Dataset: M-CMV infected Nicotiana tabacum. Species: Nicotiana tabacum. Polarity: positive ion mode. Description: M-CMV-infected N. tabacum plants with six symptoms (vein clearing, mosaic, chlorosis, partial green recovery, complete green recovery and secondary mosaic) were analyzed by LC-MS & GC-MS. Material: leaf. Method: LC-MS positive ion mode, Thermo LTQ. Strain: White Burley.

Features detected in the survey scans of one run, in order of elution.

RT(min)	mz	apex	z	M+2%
5.15	685.5	1.8e4	-	-
5.15	113.0	1.4e4	-	-
5.15	610.2	1.2e4	-	-
5.15	607.7	5.7e4	1	-
5.15	612.3	3.7e4	1	-
5.15	617.5	3.5e4	1	17
5.15	335.4	3.2e4	-	-
5.15	623.7	2.3e4	-	-
5.15	669.4	2.0e4	-	-
5.15	470.4	1.8e4	-	-
5.15	921.9	1.4e4	-	-
5.15	442.5	1.4e4	-	-
5.15	589.5	1.4e4	-	-
5.15	537.3	1.3e4	1	-
5.15	418.4	1.3e4	-	-
5.15	401.5	1.2e4	-	-
5.15	785.6	1.2e4	-	-
5.15	417.4	1.2e4	-	-
5.15	903.1	1.1e4	-	-
5.16	639.6	6.0e4	-	-
5.16	340.3	3.5e4	-	-
5.16	257.3	3.3e4	-	-
5.16	712.5	2.0e4	-	-
5.16	636.4	1.8e4	-	-
5.16	275.3	1.7e4	-	-
5.16	256.4	1.7e4	-	-
5.16	319.4	1.7e4	-	-
5.16	553.5	1.5e4	-	-
5.16	179.3	1.3e4	-	-
5.16	386.4	1.1e4	-	-
5.16	444.2	1.1e4	-	-
5.16	530.7	1.1e4	-	-
5.16	907.0	1.0e4	-	-
5.17	713.1	5.4e4	1	-
5.17	701.5	4.2e4	1	-
5.17	793.7	1.2e4	-	-
5.17	780.6	1.0e4	-	-
5.17	329.3	3.4e4	-	-
5.17	678.7	1.2e4	1	-
5.17	656.8	1.1e4	-	-
5.18	334.4	1.6e4	-	-
5.18	863.9	1.1e4	-	-
5.19	404.2	3.3e4	1	-
5.19	731.2	2.5e4	-	-
5.19	880.1	2.4e4	1	-
5.19	638.5	2.2e4	-	-
5.19	675.6	2.2e4	1	-
5.19	743.4	1.6e4	1	-
5.19	759.6	1.3e4	-	-
5.19	409.4	4.6e4	1	-
5.19	387.4	4.6e4	1	-
5.19	229.2	2.1e4	-	-
5.19	233.3	1.9e4	-	-
5.19	122.9	1.8e4	-	-
5.19	238.2	1.5e4	-	-
5.19	465.4	1.5e4	1	-
5.19	552.6	1.1e4	-	-
5.20	368.6	5.3e4	-	-
5.20	515.6	5.0e4	1	19
5.20	195.1	4.2e4	-	-
5.20	369.5	3.8e4	-	-
5.20	715.5	3.3e4	-	-
5.20	309.4	3.2e4	-	-
5.20	635.6	1.4e4	-	-
5.20	390.6	1.3e4	-	-
5.20	948.0	1.3e4	-	-
5.20	489.0	1.2e4	-	-
5.20	872.5	1.1e4	-	-
5.20	805.7	1.0e4	-	-
5.20	429.4	1.0e4	-	-
5.20	398.4	1.0e4	-	-
5.21	249.3	5.0e4	-	-
5.21	310.3	4.7e4	-	-
5.21	407.5	4.5e4	1	-
5.21	510.3	3.8e4	-	-
5.21	243.4	3.1e4	-	-
5.21	484.3	3.0e4	1	25
5.21	315.4	2.8e4	-	-
5.21	326.2	2.7e4	-	-
5.21	265.3	2.5e4	-	-
5.21	489.6	2.4e4	-	-
5.21	260.2	2.0e4	-	-
5.21	191.2	1.8e4	-	-
5.21	263.4	1.8e4	-	-
5.21	320.6	1.7e4	-	-
5.21	228.3	1.6e4	-	-
5.21	262.3	1.4e4	-	-
5.21	755.0	1.4e4	-	-
5.21	174.2	1.2e4	-	-
5.21	601.6	1.1e4	-	-
5.21	863.7	1.1e4	-	-
5.21	621.8	1.0e4	-	-
5.21	929.1	1.0e4	-	-
5.22	271.4	4.0e4	-	-
5.22	299.3	2.2e4	-	-
5.22	578.8	1.9e4	-	-
5.22	956.5	1.7e4	-	-
5.22	308.3	1.1e4	-	-
5.22	259.3	1.1e4	-	-
5.22	799.8	1.1e4	-	-
5.22	374.1	5.0e4	-	-
5.22	727.3	4.0e4	1	-
5.22	327.3	3.4e4	-	-
5.22	478.4	2.4e4	-	-
5.22	726.7	2.4e4	-	-
5.22	354.4	2.4e4	-	-
5.22	457.1	2.2e4	-	-
5.22	536.0	2.1e4	-	-
5.22	761.3	1.2e4	-	-
5.23	965.6	1.8e4	-	-
5.23	380.3	1.3e4	-	-
5.24	882.6	2.1e4	1	-
5.24	363.3	1.9e4	-	-
5.24	373.5	1.8e4	-	-
5.24	364.3	1.5e4	-	-
5.24	858.7	1.1e4	-	-
5.24	579.6	1.1e4	-	-
5.24	717.5	1.1e4	-	-
5.24	649.4	5.2e4	1	-
5.24	645.5	5.2e4	-	-
5.24	397.3	5.1e4	-	-
5.24	375.4	4.1e4	-	-
5.24	344.5	4.0e4	-	-
5.24	321.4	2.5e4	-	-
5.24	684.3	2.2e4	-	-
5.24	644.2	2.0e4	-	-
5.24	834.5	1.8e4	-	-
5.24	405.5	1.4e4	-	-
5.24	406.8	1.4e4	-	-
5.24	749.8	1.4e4	-	-
5.24	448.2	1.4e4	-	-
5.24	544.4	1.3e4	-	-
5.24	953.1	1.1e4	-	-
5.25	683.3	3.0e4	-	-
5.25	335.4	2.8e4	-	-
5.25	300.7	1.7e4	-	-
5.25	382.4	1.2e4	-	-
5.25	396.3	1.2e4	-	-
5.25	603.6	1.2e4	-	-
5.26	293.3	5.4e4	-	-
5.26	315.3	4.7e4	-	-
5.26	310.3	3.9e4	-	-
5.26	294.3	3.8e4	-	-
5.26	277.3	2.7e4	-	-
5.26	879.5	2.0e4	-	-
5.26	381.3	1.9e4	-	-
5.26	903.9	1.5e4	-	-
5.26	960.2	1.2e4	-	-
5.26	729.4	4.6e4	1	24
5.26	234.3	3.0e4	-	-
5.26	290.4	2.5e4	-	-
5.26	385.3	1.5e4	-	-
5.26	411.3	1.1e4	-	-
5.27	696.3	4.6e4	-	-
5.27	666.2	4.1e4	-	-
5.27	306.2	3.6e4	-	-
5.27	667.3	3.2e4	-	-
5.27	307.3	2.5e4	-	-
5.27	483.5	2.5e4	-	-
5.27	512.7	1.9e4	-	-
5.27	479.4	1.2e4	-	-
5.27	927.0	1.1e4	-	-
5.28	676.5	1.8e4	-	-
5.28	864.9	1.7e4	-	-
5.28	267.3	1.4e4	-	-
5.28	739.4	1.3e4	-	-
5.28	336.5	1.1e4	-	-
5.28	681.7	4.0e4	-	-
5.28	675.0	1.7e4	-	-
5.28	197.3	1.6e4	-	-
5.28	497.5	1.3e4	-	-
5.29	95.5	4.6e4	-	-
5.29	697.2	4.3e4	1	-
5.29	384.1	4.0e4	-	-
5.29	535.5	2.5e4	-	-
5.29	389.5	2.4e4	-	-
5.29	675.6	2.3e4	-	-
5.29	865.9	1.6e4	-	-
5.29	884.6	1.2e4	-	-
5.30	337.9	4.9e4	-	-
5.30	643.8	1.4e4	-	-
5.30	766.8	1.1e4	-	-
5.30	513.6	1.4e4	-	-
5.30	390.7	1.2e4	-	-
5.31	743.6	3.1e4	1	-
5.32	220.2	6.0e4	1	-
5.32	317.3	4.0e4	-	-
5.32	312.2	1.6e4	-	-
5.32	618.5	1.3e4	-	-
5.32	745.6	1.0e4	-	-
5.32	149.0	4.4e4	-	-
5.32	322.4	4.3e4	-	-
5.32	522.8	3.9e4	1	-
5.32	294.6	3.3e4	-	-
5.32	313.2	2.2e4	-	-
5.32	908.6	1.6e4	-	-
5.32	898.5	1.3e4	1	-
5.32	876.5	1.1e4	-	-
5.33	294.3	3.1e4	-	-
5.33	310.2	2.7e4	-	-
5.33	994.9	1.8e4	1	-
5.33	286.4	1.5e4	-	-
5.33	440.8	1.2e4	-	-
5.35	962.6	1.6e4	1	-
5.35	832.7	1.5e4	-	-
5.35	571.0	1.3e4	-	-
5.35	691.2	1.3e4	-	-
5.35	604.9	1.3e4	-	-
5.35	373.4	1.1e4	-	-
5.35	892.0	1.1e4	-	-
5.35	925.2	1.0e4	-	-
5.35	421.4	4.5e4	-	-
5.35	159.0	3.6e4	-	-
5.35	459.5	2.1e4	-	-
5.35	641.7	1.6e4	-	-
5.35	856.7	1.5e4	-	-
5.35	437.5	1.2e4	-	-
5.35	811.7	1.1e4	1	-
5.35	953.8	1.1e4	1	-
5.35	952.7	1.1e4	-	-
5.35	732.6	1.0e4	-	-
5.36	550.9	4.8e4	-	-
5.36	276.3	1.3e4	-	-
5.36	931.9	1.3e4	-	-
5.36	794.0	1.2e4	-	-
5.36	934.8	1.1e4	-	-
5.37	568.7	4.2e4	-	-
5.37	200.2	3.5e4	-	-
5.37	789.8	1.5e4	-	-
5.37	362.4	1.2e4	-	-
5.37	721.8	1.2e4	-	-
5.37	761.8	1.0e4	-	-
5.38	905.8	1.6e4	-	-
5.38	759.7	1.4e4	-	-
5.38	857.8	1.4e4	-	-
5.38	365.5	1.2e4	-	-
5.38	212.2	1.1e4	-	-
5.38	275.5	1.1e4	-	-
5.38	926.3	1.0e4	-	-
5.38	322.3	4.0e4	-	-
5.38	404.4	3.6e4	-	-
5.38	882.0	3.0e4	-	-
5.38	308.3	2.2e4	-	-
5.38	392.3	2.1e4	-	-
5.38	319.4	2.0e4	-	-
5.38	386.3	1.8e4	-	-
5.38	410.5	1.6e4	-	-
5.38	933.6	1.6e4	-	-
5.38	932.3	1.5e4	-	-
5.38	284.5	1.3e4	-	-
5.38	795.0	1.2e4	-	-
5.38	949.6	1.2e4	-	-
5.38	865.4	1.2e4	-	-
5.38	869.7	1.2e4	-	-
5.39	767.3	5.7e4	-	-
5.39	768.4	4.7e4	-	-
5.39	369.4	4.6e4	1	-
5.39	409.5	3.5e4	-	-
5.39	390.3	2.2e4	-	-
5.39	959.9	2.0e4	-	-
5.39	405.4	2.0e4	1	-
5.39	387.3	1.9e4	-	-
5.39	892.6	1.7e4	-	-
5.39	351.4	1.5e4	-	-
5.39	388.3	1.4e4	-	-
5.40	353.4	4.2e4	-	-
5.40	879.9	3.8e4	-	-
5.40	317.4	3.4e4	-	-
5.40	834.9	3.2e4	-	-
5.40	863.7	1.6e4	-	-
5.40	660.9	1.2e4	-	-
5.40	855.6	1.2e4	-	-
5.40	677.1	1.1e4	-	-
5.40	828.9	1.1e4	-	-
5.40	717.7	3.0e4	1	-
5.40	906.7	2.4e4	-	-
5.40	511.5	1.9e4	-	-
5.40	425.4	1.8e4	-	-
5.40	506.4	1.6e4	-	-
5.40	914.0	1.5e4	-	-
5.40	738.5	1.5e4	1	-
5.40	715.3	1.5e4	1	-
5.40	383.3	1.4e4	-	-
5.40	312.2	1.1e4	-	-
5.40	827.8	1.1e4	-	-
5.41	560.6	6.0e4	-	-
5.41	403.2	5.1e4	-	-
5.41	577.5	4.3e4	1	-
5.41	882.4	3.2e4	-	-
5.41	863.9	2.4e4	1	-
5.41	576.8	2.2e4	-	-
5.41	337.9	2.0e4	-	-
5.41	231.3	1.9e4	-	-
5.41	206.2	1.8e4	-	-
5.41	964.2	1.6e4	-	-
5.41	465.0	1.5e4	-	-
5.41	761.0	1.1e4	-	-
5.41	927.0	1.0e4	-	-
5.42	883.0	2.3e4	-	-
5.42	215.3	1.7e4	-	-
5.42	607.0	1.4e4	-	-
5.42	878.4	1.3e4	-	-
5.43	396.6	3.1e4	-	-
5.43	479.3	1.9e4	-	-
5.43	541.5	1.7e4	-	-
5.43	480.6	1.6e4	-	-
5.43	608.1	1.2e4	-	-
5.43	789.2	1.1e4	-	-
5.43	819.3	1.1e4	-	-
5.43	323.5	5.1e4	-	-
5.43	476.4	3.0e4	1	-
5.43	394.4	1.6e4	-	-
5.43	608.5	1.3e4	-	-
5.43	595.6	1.0e4	-	-
5.44	345.4	4.3e4	-	-
5.44	969.9	2.9e4	1	-
5.44	945.8	1.7e4	-	-
5.44	664.8	1.4e4	1	-
5.44	409.2	1.3e4	-	-
5.44	936.0	1.1e4	-	-
5.44	724.0	1.1e4	-	-
5.45	880.5	3.2e4	-	-
5.45	853.9	1.5e4	-	-
5.45	963.5	1.3e4	-	-
5.45	798.6	1.1e4	-	-
5.45	813.7	1.0e4	-	-
5.45	395.5	4.5e4	-	-
5.45	298.4	3.6e4	-	-
5.45	319.3	3.2e4	-	-
5.45	214.4	2.8e4	-	-
5.45	860.7	2.3e4	-	-
5.45	883.8	2.2e4	-	-
5.45	314.2	2.1e4	-	-
5.45	320.4	2.0e4	-	-
5.45	877.7	1.5e4	-	-
5.45	258.3	1.5e4	-	-
5.45	901.1	1.5e4	-	-
5.45	866.0	1.3e4	-	-
5.45	354.4	1.3e4	-	-
5.45	990.9	1.2e4	-	-
5.45	939.0	1.1e4	-	-
5.45	348.4	1.1e4	-	-
5.45	943.6	1.0e4	1	-
5.46	696.5	2.5e4	-	-
5.46	929.8	1.7e4	-	-
5.46	906.0	1.6e4	-	-
5.46	313.5	1.5e4	-	-
5.46	591.5	1.2e4	-	-
5.46	975.5	1.1e4	-	-
5.46	842.0	1.1e4	-	-
5.46	430.6	1.0e4	-	-
5.47	332.3	2.2e4	-	-
5.47	644.7	1.9e4	-	-
5.47	697.4	1.8e4	-	-
5.47	605.6	1.4e4	-	-
5.47	753.9	1.4e4	-	-
5.47	333.4	1.4e4	-	-
5.47	940.9	1.3e4	-	-
5.47	949.5	1.1e4	-	-
5.47	787.6	1.1e4	-	-
5.47	958.9	1.1e4	-	-
5.48	300.3	3.3e4	-	-
5.48	315.5	3.0e4	-	-
5.48	717.8	2.5e4	-	-
5.48	642.8	2.0e4	-	-
5.48	853.8	1.7e4	-	-
5.48	921.8	1.1e4	-	-
5.48	577.3	2.9e4	-	-
5.48	890.8	1.5e4	-	-
5.48	628.8	1.4e4	-	-
5.48	748.8	1.2e4	-	-
5.48	367.4	1.2e4	-	-
5.48	920.8	1.1e4	-	-
5.48	929.1	1.0e4	-	-
5.49	233.3	1.7e4	-	-
5.49	179.2	1.2e4	-	-
5.49	941.7	1.1e4	-	-
5.50	554.8	4.5e4	1	-
5.50	338.3	3.0e4	-	-
5.50	695.7	2.3e4	-	-
5.50	689.7	2.0e4	-	-
5.50	922.4	2.0e4	-	-
5.50	631.8	1.7e4	-	-
5.50	705.8	1.6e4	-	-
5.50	810.2	1.6e4	-	-
5.50	865.5	1.4e4	-	-
5.50	978.7	1.3e4	-	-
5.50	763.7	1.3e4	-	-
5.50	830.7	1.3e4	-	-
5.50	806.8	1.2e4	-	-
5.50	993.1	1.2e4	-	-
5.50	795.8	1.2e4	-	-
5.50	687.8	1.1e4	-	-
5.50	916.1	1.1e4	-	-
5.50	926.8	1.1e4	-	-
5.50	755.9	1.1e4	-	-
5.50	777.9	1.1e4	-	-
5.50	976.5	1.1e4	-	-
5.50	957.9	1.0e4	-	-
5.50	323.5	3.8e4	-	-
